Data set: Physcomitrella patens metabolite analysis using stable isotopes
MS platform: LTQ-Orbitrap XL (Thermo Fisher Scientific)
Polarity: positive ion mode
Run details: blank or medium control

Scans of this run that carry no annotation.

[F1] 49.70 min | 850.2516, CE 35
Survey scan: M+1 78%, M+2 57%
814.665 65; 813.662 5; 592.660 3; 576.675 12; 575.779 3; 518.618 7; 502.855 27; 444.843 27; 429.006 23; 370.921 23; 355.087 100; 341.147 16; 325.098 9; 296.975 4; 281.168 30; 267.117 15; 251.052 6; 249.138 3

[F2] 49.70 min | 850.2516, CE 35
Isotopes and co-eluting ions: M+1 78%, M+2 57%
815.640 100; 814.440 79; 718.890 10; 699.468 11; 578.232 8; 576.583 13; 520.228 14; 504.380 13; 444.692 11; 430.283 8; 429.406 12; 355.954 22; 354.936 84; 340.944 19; 326.940 16; 282.135 11; 281.161 31; 267.075 12

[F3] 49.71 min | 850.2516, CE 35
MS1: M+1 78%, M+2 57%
834.052 8; 816.725 42; 815.971 100; 814.988 40; 503.893 9; 503.194 6; 446.364 10; 431.008 7; 430.168 8; 429.182 10; 372.418 7; 370.924 7; 357.139 17; 356.092 19; 355.205 29; 341.230 13; 282.025 9; 281.209 15

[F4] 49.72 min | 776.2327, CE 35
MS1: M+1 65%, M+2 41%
757.520 14; 740.890 35; 740.044 91; 677.499 9; 656.200 9; 518.879 23; 502.656 74; 444.835 37; 429.156 41; 415.444 8; 371.052 32; 355.095 32; 341.166 21; 325.210 13; 281.027 100; 267.189 23; 265.259 9; 251.102 9

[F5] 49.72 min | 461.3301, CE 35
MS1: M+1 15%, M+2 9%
444.870 2; 443.251 2; 248.034 1; 234.034 2; 224.920 10; 211.048 4; 209.090 19; 207.015 76; 194.984 3; 193.027 100; 191.144 17; 177.072 3

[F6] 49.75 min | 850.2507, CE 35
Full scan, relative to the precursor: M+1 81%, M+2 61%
815.534 9; 814.602 56; 813.829 25; 576.618 12; 575.842 5; 518.751 4; 502.960 24; 444.913 28; 428.984 26; 370.836 29; 356.162 6; 355.051 100; 341.015 15; 324.977 7; 281.125 34; 267.064 14; 251.057 5; 249.043 5

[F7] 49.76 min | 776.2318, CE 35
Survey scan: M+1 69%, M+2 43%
759.548 7; 757.662 13; 740.787 48; 740.155 29; 733.436 6; 604.008 6; 518.877 15; 502.994 85; 444.991 37; 429.098 65; 371.179 15; 355.039 28; 341.092 41; 325.127 8; 297.031 11; 281.116 100; 267.001 16; 240.985 6

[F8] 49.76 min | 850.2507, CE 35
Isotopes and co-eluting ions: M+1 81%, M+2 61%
833.917 5; 815.542 100; 814.355 22; 724.546 5; 592.713 4; 575.829 5; 496.419 5; 445.071 15; 429.005 8; 372.100 15; 371.220 24; 356.070 27; 355.058 33; 341.038 8; 326.293 6; 282.024 13; 281.024 13; 266.976 14

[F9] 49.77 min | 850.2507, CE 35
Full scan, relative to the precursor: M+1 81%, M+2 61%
834.569 8; 833.491 7; 816.902 24; 816.106 100; 815.123 73; 503.147 7; 430.894 8; 430.086 8; 428.869 8; 370.723 8; 358.209 8; 357.057 15; 355.993 9; 355.112 48; 326.073 11; 282.187 10; 281.171 13; 267.040 9

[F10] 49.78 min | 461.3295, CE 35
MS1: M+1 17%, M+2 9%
233.806 2; 225.044 7; 210.989 6; 209.127 18; 207.072 76; 195.156 2; 193.084 100; 191.039 16; 177.007 3

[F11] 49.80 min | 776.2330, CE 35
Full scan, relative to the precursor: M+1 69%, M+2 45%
741.521 10; 740.489 87; 724.540 5; 518.771 20; 503.940 8; 502.786 100; 444.854 40; 430.044 6; 428.910 52; 370.905 44; 355.131 32; 341.063 17; 296.867 10; 282.053 5; 281.090 82; 267.096 15; 265.099 9; 249.032 6

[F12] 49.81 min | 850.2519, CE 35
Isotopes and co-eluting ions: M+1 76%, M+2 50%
831.721 10; 814.464 51; 813.589 7; 592.258 6; 576.615 11; 518.743 6; 503.158 11; 445.002 22; 429.030 16; 427.261 7; 370.833 21; 355.161 100; 340.978 9; 324.977 8; 296.781 10; 281.150 26; 267.105 13; 249.093 8

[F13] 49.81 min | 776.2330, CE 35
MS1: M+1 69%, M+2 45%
759.523 19; 758.787 15; 741.395 100; 521.298 20; 519.238 11; 503.961 68; 503.266 17; 445.995 21; 444.799 37; 430.089 30; 429.236 25; 372.039 28; 371.028 33; 356.160 24; 355.017 18; 342.179 12; 282.112 21; 281.181 70

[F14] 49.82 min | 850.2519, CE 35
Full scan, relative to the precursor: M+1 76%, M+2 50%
815.739 72; 814.923 100; 791.522 21; 743.150 11; 577.601 19; 518.923 13; 503.019 13; 445.693 22; 430.103 17; 429.056 17; 370.923 12; 356.087 64; 355.106 62; 340.965 13; 326.229 13; 297.193 12; 280.918 19; 249.027 16

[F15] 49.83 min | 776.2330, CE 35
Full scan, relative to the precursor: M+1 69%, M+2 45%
759.508 49; 742.678 47; 741.765 56; 731.336 35; 505.104 73; 504.235 100; 502.732 55; 490.601 34; 446.137 44; 430.478 36; 372.892 36; 371.883 33; 371.016 28; 356.926 29; 354.897 27; 283.247 49; 282.077 50; 281.000 39

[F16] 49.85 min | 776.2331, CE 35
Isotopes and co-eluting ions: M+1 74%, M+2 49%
741.585 7; 740.482 100; 739.659 11; 518.877 26; 502.913 100; 502.285 22; 445.907 7; 444.831 51; 428.988 61; 370.897 61; 355.030 29; 341.023 22; 296.961 14; 282.094 6; 281.068 92; 266.994 15; 265.023 6; 248.983 6

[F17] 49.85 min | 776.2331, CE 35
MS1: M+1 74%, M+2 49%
741.608 100; 740.884 38; 521.461 36; 519.893 26; 503.740 91; 502.951 52; 445.956 26; 445.294 24; 430.012 52; 428.906 45; 371.167 36; 356.076 48; 342.089 29; 341.298 27; 282.219 57; 281.111 88; 268.246 23; 267.203 25

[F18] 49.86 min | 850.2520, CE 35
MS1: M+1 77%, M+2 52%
814.387 77; 813.501 9; 757.404 7; 741.162 9; 576.694 7; 518.861 9; 502.923 31; 445.116 16; 429.082 52; 371.120 14; 355.086 100; 341.018 10; 325.061 20; 296.903 12; 281.091 31; 267.065 19; 250.992 8; 249.062 13

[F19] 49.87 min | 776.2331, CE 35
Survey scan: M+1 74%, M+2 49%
742.380 100; 504.913 49; 503.708 14; 502.960 17; 431.016 17; 429.878 15; 429.135 16; 372.890 21; 371.026 28; 357.094 24; 355.131 22; 342.980 13; 341.043 10; 325.154 11; 283.066 23; 282.094 28; 281.059 13; 267.016 13

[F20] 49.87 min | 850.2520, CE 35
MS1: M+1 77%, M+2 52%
815.575 100; 814.388 54; 813.076 8; 577.474 21; 555.434 8; 519.102 8; 503.062 11; 446.440 14; 428.931 10; 370.993 26; 356.072 28; 354.951 54; 324.880 9; 298.309 11; 281.029 19; 268.141 10; 266.928 19; 251.022 15

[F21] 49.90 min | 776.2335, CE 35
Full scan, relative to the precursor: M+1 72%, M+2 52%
740.642 79; 740.001 32; 518.790 23; 502.871 100; 444.931 42; 428.941 60; 388.458 6; 370.926 50; 355.070 33; 341.041 18; 325.106 5; 298.854 5; 297.067 11; 281.108 83; 267.043 20; 265.146 6; 251.012 7; 248.999 6

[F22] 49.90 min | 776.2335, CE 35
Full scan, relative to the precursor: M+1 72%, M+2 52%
741.486 100; 740.715 30; 521.460 33; 503.918 28; 503.100 68; 445.926 38; 444.949 38; 429.881 55; 429.004 25; 371.933 23; 370.886 23; 355.277 18; 341.181 21; 282.278 27; 281.130 84; 268.116 18; 267.150 22; 265.952 21

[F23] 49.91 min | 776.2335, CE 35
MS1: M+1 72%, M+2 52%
742.634 100; 741.821 22; 521.285 38; 504.797 34; 503.947 38; 444.737 15; 431.026 52; 372.931 51; 372.018 37; 370.796 26; 357.202 19; 355.241 31; 343.179 18; 298.717 16; 297.773 18; 283.196 40; 282.160 18; 281.068 84

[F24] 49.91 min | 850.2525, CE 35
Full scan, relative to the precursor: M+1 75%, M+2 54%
831.993 12; 814.371 45; 812.709 6; 703.465 14; 702.502 10; 696.661 8; 680.880 9; 502.970 26; 429.168 13; 371.146 13; 370.409 6; 355.172 100; 340.965 32; 326.829 6; 324.972 8; 281.159 42; 267.063 42; 248.880 8

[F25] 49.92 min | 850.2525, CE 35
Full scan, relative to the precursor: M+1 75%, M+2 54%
832.391 17; 815.576 100; 814.456 33; 691.430 7; 682.023 7; 543.497 12; 503.889 9; 503.088 10; 446.010 16; 444.836 11; 415.998 10; 370.840 8; 357.367 8; 355.931 39; 355.077 63; 297.131 12; 281.138 19; 267.168 20

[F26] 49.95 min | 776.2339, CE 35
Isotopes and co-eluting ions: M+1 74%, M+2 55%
740.581 90; 739.650 10; 518.774 20; 503.994 6; 502.839 100; 444.849 42; 430.032 6; 428.971 45; 370.996 46; 355.065 28; 341.125 19; 325.026 6; 298.794 5; 296.921 20; 281.104 79; 267.134 17; 265.059 6; 250.964 6

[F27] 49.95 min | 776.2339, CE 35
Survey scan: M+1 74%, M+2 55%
759.518 22; 741.648 85; 740.934 79; 725.277 14; 521.212 23; 504.025 100; 502.904 52; 445.813 22; 430.042 83; 428.779 35; 372.176 20; 370.945 17; 355.347 29; 341.181 19; 325.074 15; 297.046 16; 282.123 52; 281.120 85

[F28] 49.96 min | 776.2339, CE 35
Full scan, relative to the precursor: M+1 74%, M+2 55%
759.676 35; 742.608 100; 741.635 48; 521.545 53; 504.943 31; 504.240 20; 502.855 29; 446.130 17; 430.689 59; 429.271 19; 390.752 17; 372.814 16; 372.029 18; 371.035 32; 343.011 24; 283.086 29; 282.234 30; 281.020 66

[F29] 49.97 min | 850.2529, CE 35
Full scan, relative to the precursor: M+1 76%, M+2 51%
831.302 8; 814.313 73; 789.430 8; 775.224 7; 576.881 9; 561.636 13; 517.189 11; 503.092 20; 444.784 20; 429.152 22; 371.071 9; 354.994 100; 340.847 25; 325.063 13; 297.069 7; 281.106 22; 267.083 17; 251.134 10

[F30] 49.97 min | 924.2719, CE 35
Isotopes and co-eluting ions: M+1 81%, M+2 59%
905.597 11; 888.362 42; 887.288 15; 866.600 10; 856.822 11; 665.431 7; 529.776 11; 502.965 8; 444.507 19; 428.912 100; 371.076 18; 358.265 13; 354.991 62; 341.105 36; 324.993 34; 297.192 10; 281.265 30; 266.814 12

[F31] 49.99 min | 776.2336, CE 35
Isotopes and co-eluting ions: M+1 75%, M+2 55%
740.490 100; 739.429 10; 518.769 25; 502.918 91; 502.297 13; 444.921 40; 429.099 55; 428.447 7; 388.661 9; 370.972 52; 355.037 34; 341.021 21; 296.865 15; 281.086 82; 267.047 17; 265.233 6; 251.114 6; 249.041 7

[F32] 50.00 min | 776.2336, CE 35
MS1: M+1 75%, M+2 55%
759.630 24; 741.546 100; 740.823 66; 665.761 25; 521.593 27; 503.969 69; 502.839 62; 497.436 25; 444.888 36; 429.843 53; 429.019 27; 371.903 30; 370.874 22; 342.157 28; 341.301 33; 282.085 73; 281.149 80; 267.216 20

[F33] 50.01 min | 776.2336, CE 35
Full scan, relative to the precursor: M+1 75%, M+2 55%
759.802 16; 759.024 15; 742.549 100; 521.520 23; 505.034 44; 503.098 37; 446.768 26; 430.913 35; 430.079 21; 428.857 14; 372.252 22; 370.996 27; 357.053 24; 354.976 21; 342.291 12; 283.165 23; 281.113 40; 267.206 18

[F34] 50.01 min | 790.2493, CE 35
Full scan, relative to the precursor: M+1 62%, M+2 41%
740.191 9; 518.761 7; 502.838 53; 444.950 26; 444.314 5; 429.048 48; 414.894 4; 370.852 40; 355.139 34; 341.166 28; 324.988 10; 296.779 9; 284.941 5; 281.108 100; 267.049 27; 265.067 9; 251.031 8; 248.971 4

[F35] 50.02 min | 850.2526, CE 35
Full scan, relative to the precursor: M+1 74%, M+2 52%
832.738 15; 814.295 49; 794.633 13; 789.098 17; 765.039 12; 518.839 16; 503.069 34; 444.802 32; 428.930 32; 415.287 9; 371.212 19; 355.132 100; 341.099 25; 297.003 9; 283.768 8; 281.113 39; 267.119 33; 250.890 12

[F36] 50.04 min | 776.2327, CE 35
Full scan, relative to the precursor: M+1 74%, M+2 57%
741.703 3; 740.527 88; 739.771 12; 518.761 20; 502.820 100; 444.848 46; 428.976 53; 370.948 45; 370.346 5; 355.088 30; 341.035 21; 325.051 5; 296.925 14; 281.072 75; 267.113 15; 265.058 6; 251.112 7; 248.947 7

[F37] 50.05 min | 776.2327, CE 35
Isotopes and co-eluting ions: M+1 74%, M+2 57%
758.476 19; 741.954 23; 741.206 98; 521.480 42; 503.840 100; 502.480 23; 445.994 28; 430.090 31; 429.188 19; 372.062 30; 370.881 56; 355.154 37; 342.312 18; 341.144 27; 282.120 59; 280.998 68; 267.018 21; 250.117 14

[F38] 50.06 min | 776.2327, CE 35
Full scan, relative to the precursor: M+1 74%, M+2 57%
759.898 14; 742.438 100; 521.207 52; 504.880 49; 504.055 22; 502.785 19; 497.301 17; 446.341 24; 430.897 23; 429.147 35; 407.322 11; 373.092 23; 372.063 15; 370.945 26; 297.092 11; 282.962 18; 281.095 59; 268.991 17

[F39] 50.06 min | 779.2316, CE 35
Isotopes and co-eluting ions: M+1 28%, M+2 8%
760.589 10; 743.374 100; 667.387 13; 523.326 43; 506.030 28; 504.034 31; 497.445 10; 447.911 11; 431.278 25; 430.204 10; 374.128 20; 372.789 19; 371.970 15; 356.957 16; 355.016 19; 283.116 32; 282.120 18; 281.133 13

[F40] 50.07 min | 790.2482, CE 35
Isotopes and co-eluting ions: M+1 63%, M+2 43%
740.782 8; 740.104 13; 518.805 7; 502.994 53; 502.381 16; 445.216 6; 429.065 43; 415.054 6; 370.861 64; 355.006 40; 341.121 44; 325.086 12; 298.773 9; 297.014 8; 281.121 100; 267.042 26; 251.067 7; 249.083 10

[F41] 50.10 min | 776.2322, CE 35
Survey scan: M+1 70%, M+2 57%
741.620 6; 740.536 95; 739.737 19; 518.853 23; 503.874 9; 502.827 100; 502.171 10; 444.894 49; 428.929 68; 370.984 60; 355.031 37; 341.022 25; 296.963 17; 282.132 6; 281.063 87; 267.070 21; 265.243 8; 249.025 7

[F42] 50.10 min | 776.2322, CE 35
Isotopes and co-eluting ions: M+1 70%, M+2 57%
741.608 100; 740.906 81; 740.190 24; 521.363 28; 503.922 44; 503.280 42; 502.558 37; 446.030 26; 445.072 26; 430.087 51; 429.102 45; 371.895 33; 370.967 36; 356.191 24; 342.009 23; 340.874 28; 282.133 70; 281.185 75

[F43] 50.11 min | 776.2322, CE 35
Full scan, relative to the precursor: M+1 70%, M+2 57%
760.736 14; 742.421 100; 522.400 15; 521.312 42; 504.894 77; 502.875 26; 447.021 28; 431.119 34; 429.181 16; 370.973 38; 356.976 15; 341.980 18; 341.185 21; 284.870 18; 283.038 32; 282.125 31; 281.105 40; 267.098 17

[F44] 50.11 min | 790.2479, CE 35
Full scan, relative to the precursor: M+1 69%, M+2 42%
740.679 12; 739.608 5; 518.849 11; 502.974 57; 502.351 10; 445.137 32; 444.338 6; 428.985 46; 370.969 52; 355.099 53; 341.054 39; 325.065 13; 296.908 16; 281.049 100; 267.121 23; 265.143 7; 250.941 7; 249.176 5

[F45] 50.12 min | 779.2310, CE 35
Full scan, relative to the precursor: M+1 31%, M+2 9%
744.103 18; 743.263 100; 725.555 9; 552.347 9; 546.308 11; 522.057 24; 521.057 13; 520.276 9; 505.877 22; 504.745 23; 498.478 25; 432.008 20; 430.034 13; 357.176 11; 356.193 13; 284.268 14; 281.968 20; 265.153 9

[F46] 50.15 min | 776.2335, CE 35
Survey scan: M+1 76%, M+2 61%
758.474 3; 740.480 85; 739.680 11; 518.749 27; 502.892 100; 444.917 44; 428.943 65; 415.036 4; 370.943 45; 355.029 29; 341.138 19; 324.981 5; 296.862 13; 281.104 77; 267.039 14; 265.114 5; 251.065 5; 249.104 6

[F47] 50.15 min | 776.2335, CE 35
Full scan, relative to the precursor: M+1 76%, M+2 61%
741.564 100; 740.699 24; 521.293 19; 503.826 92; 502.753 49; 445.399 18; 444.689 17; 430.117 35; 429.047 34; 371.995 16; 370.895 22; 356.087 26; 355.078 25; 341.954 20; 341.195 25; 282.019 65; 281.153 50; 267.036 22

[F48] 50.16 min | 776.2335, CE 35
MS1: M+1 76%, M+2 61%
759.431 35; 742.603 91; 741.473 26; 666.681 22; 521.305 35; 504.995 100; 502.822 27; 497.366 43; 447.001 23; 431.091 42; 429.190 21; 372.858 29; 356.201 26; 355.185 45; 283.128 61; 282.091 49; 280.981 96; 267.045 36

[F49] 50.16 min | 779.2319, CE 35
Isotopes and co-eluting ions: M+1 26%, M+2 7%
760.537 14; 743.685 100; 743.060 67; 698.378 11; 524.512 7; 522.230 14; 505.777 30; 458.492 5; 447.127 17; 431.217 11; 429.991 14; 429.123 10; 373.253 21; 354.748 9; 344.234 9; 341.212 6; 282.195 8; 281.078 11

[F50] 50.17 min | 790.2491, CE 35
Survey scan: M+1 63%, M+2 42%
771.602 8; 740.929 11; 740.144 10; 518.994 15; 502.837 58; 444.876 42; 428.992 53; 370.971 60; 355.169 55; 341.140 29; 325.055 11; 298.818 7; 296.719 6; 281.072 100; 267.153 20; 265.129 11; 250.977 15; 249.086 12

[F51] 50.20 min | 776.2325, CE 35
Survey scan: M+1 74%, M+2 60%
740.551 73; 739.876 17; 724.163 3; 518.773 19; 502.852 100; 444.967 42; 428.939 55; 370.928 46; 355.007 30; 341.061 18; 325.005 3; 296.980 14; 281.201 72; 267.150 14; 265.039 5; 251.051 5; 249.149 6; 223.110 3

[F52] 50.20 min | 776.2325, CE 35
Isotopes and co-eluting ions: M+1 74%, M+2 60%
741.390 100; 519.845 11; 503.781 67; 502.802 43; 497.270 14; 446.087 28; 444.988 15; 430.104 35; 429.017 24; 372.029 26; 370.904 20; 356.064 13; 355.173 22; 342.016 17; 282.076 38; 281.012 89; 267.054 11; 265.213 10

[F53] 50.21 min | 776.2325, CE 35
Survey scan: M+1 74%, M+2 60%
759.467 20; 742.378 100; 521.535 37; 520.832 24; 504.906 64; 504.012 25; 503.079 39; 447.001 22; 431.124 21; 430.387 20; 373.003 18; 371.808 15; 357.074 26; 355.032 15; 341.298 18; 283.236 54; 282.159 41; 281.067 45

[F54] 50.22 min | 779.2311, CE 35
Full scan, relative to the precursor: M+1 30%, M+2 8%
747.585 22; 743.430 100; 742.367 20; 729.764 19; 522.296 27; 521.218 24; 506.016 15; 497.825 13; 448.227 20; 432.071 15; 431.003 13; 372.067 24; 357.050 14; 344.014 12; 341.100 11; 283.139 11; 282.107 19; 281.034 11

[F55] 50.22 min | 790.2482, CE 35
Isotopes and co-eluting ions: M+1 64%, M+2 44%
740.220 12; 677.512 5; 518.737 18; 502.835 63; 444.797 31; 429.253 48; 415.168 5; 370.985 54; 355.040 43; 341.099 43; 324.978 12; 306.214 5; 296.687 12; 281.115 100; 267.096 30; 265.127 7; 250.994 10; 249.009 5

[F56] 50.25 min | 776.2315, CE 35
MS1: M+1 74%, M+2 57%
740.445 100; 739.605 14; 724.415 6; 518.740 26; 502.806 99; 444.992 39; 444.376 8; 428.947 62; 388.709 6; 370.956 53; 355.062 34; 341.050 21; 296.962 17; 281.106 86; 266.984 15; 265.087 5; 250.949 7; 249.167 6

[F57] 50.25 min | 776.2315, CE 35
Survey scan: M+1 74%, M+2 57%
741.610 100; 740.470 29; 521.479 38; 503.834 40; 502.816 42; 497.358 17; 445.965 21; 444.910 27; 430.054 16; 429.086 42; 371.954 26; 370.920 28; 355.120 21; 342.154 17; 341.094 13; 282.154 49; 281.132 69; 251.172 13

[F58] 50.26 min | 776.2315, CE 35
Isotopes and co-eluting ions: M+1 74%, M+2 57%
759.443 19; 742.748 100; 742.073 56; 521.122 32; 504.864 53; 503.669 23; 431.259 25; 429.079 31; 417.093 9; 373.230 9; 371.001 21; 357.105 12; 343.068 9; 283.138 26; 282.127 18; 281.129 35; 267.143 9; 265.162 13

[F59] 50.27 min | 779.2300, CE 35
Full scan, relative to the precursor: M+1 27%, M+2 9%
760.802 17; 743.749 100; 742.975 48; 729.370 18; 667.026 15; 617.888 14; 523.568 20; 522.480 40; 521.577 18; 505.816 28; 432.072 26; 430.263 22; 429.057 25; 373.047 21; 283.163 27; 282.130 34; 280.874 35; 266.949 20

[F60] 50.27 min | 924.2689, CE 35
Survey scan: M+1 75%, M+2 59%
907.307 7; 905.404 8; 889.008 10; 888.192 60; 798.945 6; 791.432 7; 668.490 11; 663.270 10; 519.006 7; 503.140 9; 468.255 13; 445.256 26; 429.178 100; 370.797 29; 355.135 49; 341.158 35; 280.993 13; 267.245 13

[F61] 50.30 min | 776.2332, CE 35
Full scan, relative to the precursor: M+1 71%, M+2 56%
740.443 98; 739.188 6; 724.599 3; 519.008 20; 518.376 7; 502.839 100; 444.886 44; 428.979 64; 388.470 10; 370.898 50; 355.035 28; 341.001 18; 296.942 12; 281.078 81; 267.148 14; 265.106 6; 251.032 7; 249.128 6

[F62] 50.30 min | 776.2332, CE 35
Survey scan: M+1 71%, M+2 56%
741.351 100; 739.768 14; 521.387 40; 504.052 57; 503.137 40; 497.316 22; 446.015 17; 444.999 16; 429.899 48; 428.972 38; 372.027 27; 371.016 32; 355.896 14; 355.154 13; 282.209 25; 281.140 81; 268.208 15; 267.015 10

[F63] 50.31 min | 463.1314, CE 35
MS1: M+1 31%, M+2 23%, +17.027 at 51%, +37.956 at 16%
444.917 48; 428.652 6; 422.180 7; 370.874 8; 325.366 3; 281.115 4; 239.266 4; 226.268 8; 212.068 6; 211.140 8; 210.097 13; 209.053 43; 208.069 69; 207.039 59; 195.080 48; 194.031 89; 193.058 100; 192.085 11

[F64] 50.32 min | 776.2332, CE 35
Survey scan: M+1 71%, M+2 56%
742.843 82; 742.214 45; 522.359 29; 521.458 67; 520.818 40; 504.794 100; 503.875 53; 502.943 26; 497.440 27; 430.959 69; 430.049 28; 429.025 45; 357.054 33; 340.969 38; 283.105 46; 282.134 45; 281.095 75; 267.042 37

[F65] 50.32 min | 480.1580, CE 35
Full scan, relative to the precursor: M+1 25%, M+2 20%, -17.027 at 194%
463.377 37; 461.471 100; 447.877 16; 445.297 19; 444.467 19; 431.116 11; 419.254 19; 379.042 8; 371.181 30; 361.278 14; 321.026 11; 297.248 14; 283.027 19; 279.265 10; 253.241 11; 221.067 17; 193.108 10; 167.007 8

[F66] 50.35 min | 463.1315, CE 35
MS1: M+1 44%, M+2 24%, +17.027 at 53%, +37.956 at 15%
444.846 100; 429.030 2; 370.913 63; 355.109 1; 296.969 35; 281.052 10; 224.986 3; 223.017 24; 209.033 5; 208.140 4; 207.043 20; 195.116 3; 194.184 5; 193.046 18; 191.057 2; 166.954 7; 149.098 13; 133.076 4

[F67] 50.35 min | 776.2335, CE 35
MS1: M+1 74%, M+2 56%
759.343 4; 740.692 63; 739.925 35; 563.159 3; 518.698 6; 502.883 80; 444.918 36; 428.982 45; 370.966 38; 355.195 34; 341.167 39; 325.123 6; 296.881 13; 281.188 100; 267.010 16; 264.957 14; 251.062 8; 220.896 3

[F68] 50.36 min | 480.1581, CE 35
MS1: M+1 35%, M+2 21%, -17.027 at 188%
463.322 32; 462.390 100; 461.428 40; 444.989 21; 437.499 6; 435.439 4; 433.212 7; 395.454 7; 390.351 4; 371.140 9; 323.363 4; 297.134 14; 283.182 5; 274.928 6; 267.063 4; 253.229 7; 223.086 7; 199.216 5

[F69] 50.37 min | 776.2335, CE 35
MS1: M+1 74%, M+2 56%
744.199 11; 741.657 100; 740.997 59; 521.398 36; 503.786 71; 502.399 23; 497.418 27; 445.674 16; 444.953 20; 430.078 34; 428.992 17; 371.904 15; 370.878 18; 356.115 15; 341.202 23; 282.059 27; 281.084 58; 249.083 13

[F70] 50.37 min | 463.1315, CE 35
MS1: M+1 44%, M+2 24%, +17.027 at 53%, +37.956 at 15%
446.472 6; 445.713 41; 429.857 10; 423.092 8; 337.420 6; 297.887 11; 226.902 13; 211.091 22; 210.031 16; 209.082 92; 208.166 20; 207.043 26; 196.219 11; 195.152 100; 194.119 31; 193.068 27; 179.036 9; 178.064 7

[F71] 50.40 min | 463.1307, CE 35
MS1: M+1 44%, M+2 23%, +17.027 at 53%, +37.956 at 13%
444.867 100; 428.939 1; 370.897 59; 355.125 2; 296.934 34; 281.030 10; 225.001 3; 223.060 25; 209.047 8; 208.021 5; 207.079 27; 195.159 3; 194.100 5; 193.098 29; 191.001 5; 166.826 7; 149.118 13; 133.120 2

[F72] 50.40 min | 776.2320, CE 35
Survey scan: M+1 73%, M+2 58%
758.644 5; 741.213 5; 740.502 100; 739.745 9; 518.841 18; 502.933 65; 444.859 26; 428.932 50; 370.875 41; 355.136 37; 341.085 17; 325.058 6; 298.876 9; 296.973 5; 281.066 67; 267.000 11; 265.118 24; 249.093 7

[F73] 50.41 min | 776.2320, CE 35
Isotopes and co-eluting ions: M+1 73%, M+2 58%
741.746 64; 740.979 73; 521.290 52; 503.818 53; 502.755 39; 497.345 27; 446.073 18; 445.214 18; 429.970 59; 428.932 28; 371.975 48; 370.991 48; 341.913 19; 341.007 13; 282.165 22; 281.018 100; 267.129 15; 249.130 14

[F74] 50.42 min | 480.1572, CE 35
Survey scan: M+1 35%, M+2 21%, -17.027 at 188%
463.227 36; 462.376 100; 461.166 38; 448.422 12; 444.727 33; 443.136 21; 422.723 9; 421.301 18; 419.387 14; 375.430 13; 364.990 19; 339.398 9; 337.097 15; 307.159 10; 283.345 18; 279.150 11; 208.916 12; 169.167 9
